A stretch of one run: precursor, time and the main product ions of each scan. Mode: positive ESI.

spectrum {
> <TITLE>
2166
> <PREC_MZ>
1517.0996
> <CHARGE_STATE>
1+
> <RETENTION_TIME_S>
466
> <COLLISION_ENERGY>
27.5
(111.469, 296)
(146.983, 688)
(225.380, 286)
(245.761, 291)
(444.324, 307)
(458.728, 350)
(528.475, 888)
(645.485, 631)
(652.466, 1000)
(828.553, 588)
}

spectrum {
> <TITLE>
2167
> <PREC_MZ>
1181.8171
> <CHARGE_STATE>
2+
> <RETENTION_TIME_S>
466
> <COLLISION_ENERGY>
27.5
(595.473, 1000)
(620.471, 221)
(645.481, 694)
(719.468, 604)
(778.534, 642)
(779.548, 197)
(823.633, 216)
(828.554, 261)
(1314.073, 187)
(1589.322, 231)
}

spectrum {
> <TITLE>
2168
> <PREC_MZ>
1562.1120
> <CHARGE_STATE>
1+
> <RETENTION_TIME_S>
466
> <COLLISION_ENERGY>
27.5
(125.000, 22)
(146.982, 26)
(184.074, 1000)
(198.090, 24)
(645.487, 80)
(756.564, 21)
(769.486, 27)
(779.358, 13)
(806.578, 22)
(828.563, 20)
}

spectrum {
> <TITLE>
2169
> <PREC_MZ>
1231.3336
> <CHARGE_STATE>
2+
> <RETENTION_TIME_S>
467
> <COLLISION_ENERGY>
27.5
(337.273, 53)
(489.242, 55)
(623.503, 45)
(645.488, 1000)
(646.493, 338)
(711.525, 43)
(769.479, 443)
(770.486, 132)
(828.554, 442)
(829.560, 151)
}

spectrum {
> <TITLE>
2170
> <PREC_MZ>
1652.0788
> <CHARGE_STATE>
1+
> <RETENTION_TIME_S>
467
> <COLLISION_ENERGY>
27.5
(146.982, 698)
(184.075, 282)
(573.491, 326)
(595.476, 395)
(645.492, 1000)
(646.493, 513)
(681.614, 288)
(720.474, 356)
(769.490, 399)
(829.557, 384)
}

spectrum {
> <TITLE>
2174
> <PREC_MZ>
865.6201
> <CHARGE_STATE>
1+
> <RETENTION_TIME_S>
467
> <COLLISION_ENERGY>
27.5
(74.944, 150)
(85.870, 159)
(89.060, 208)
(91.952, 801)
(132.899, 168)
(184.074, 1000)
(214.077, 174)
(379.188, 191)
(535.810, 234)
(637.492, 206)
}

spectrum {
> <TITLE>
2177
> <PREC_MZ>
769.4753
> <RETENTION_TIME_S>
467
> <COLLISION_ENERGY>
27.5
(86.097, 80)
(91.950, 389)
(120.927, 69)
(127.886, 67)
(146.982, 238)
(183.104, 76)
(184.074, 1000)
(185.077, 125)
(473.144, 72)
(645.486, 204)
}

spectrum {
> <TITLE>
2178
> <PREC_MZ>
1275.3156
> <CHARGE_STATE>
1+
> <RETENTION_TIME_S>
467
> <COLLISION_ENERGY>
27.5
(91.954, 1000)
(145.878, 260)
(146.982, 542)
(645.489, 341)
(1273.346, 337)
}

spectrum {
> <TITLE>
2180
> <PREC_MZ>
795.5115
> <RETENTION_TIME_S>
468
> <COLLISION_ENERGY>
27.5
(86.097, 190)
(91.949, 311)
(91.955, 216)
(162.918, 144)
(162.956, 499)
(184.074, 1000)
(185.078, 192)
(186.078, 149)
(283.262, 119)
(449.042, 138)
}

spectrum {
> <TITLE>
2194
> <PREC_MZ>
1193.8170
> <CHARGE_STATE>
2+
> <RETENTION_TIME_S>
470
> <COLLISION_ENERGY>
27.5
(595.471, 783)
(619.476, 1000)
(620.477, 350)
(645.489, 908)
(646.492, 251)
(680.221, 250)
(719.470, 524)
(778.537, 355)
(828.564, 252)
(2084.018, 330)
}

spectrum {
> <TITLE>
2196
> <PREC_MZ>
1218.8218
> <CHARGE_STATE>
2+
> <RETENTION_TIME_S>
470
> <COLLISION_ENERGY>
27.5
(202.994, 136)
(217.610, 123)
(396.753, 143)
(403.747, 153)
(619.477, 449)
(636.405, 170)
(645.486, 1000)
(646.488, 284)
(769.480, 408)
(828.549, 225)
}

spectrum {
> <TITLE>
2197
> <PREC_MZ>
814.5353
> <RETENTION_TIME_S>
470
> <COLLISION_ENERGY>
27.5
(86.097, 600)
(91.952, 706)
(146.983, 962)
(184.074, 1000)
(319.261, 229)
(353.689, 222)
(462.658, 231)
(631.469, 837)
}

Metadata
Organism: Mus musculus
MS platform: Thermo Q Exactive Orbitrap
Study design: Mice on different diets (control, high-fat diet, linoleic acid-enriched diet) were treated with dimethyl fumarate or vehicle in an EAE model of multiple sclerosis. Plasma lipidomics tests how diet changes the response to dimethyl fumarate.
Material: blood plasma
Treatment: dimethyl fumarate
Medium: control diet
This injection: chromatography: Reversed phase; Thermo Acclaim C30 (150 x 2.1mm,3um); sample source: Plasma
Study: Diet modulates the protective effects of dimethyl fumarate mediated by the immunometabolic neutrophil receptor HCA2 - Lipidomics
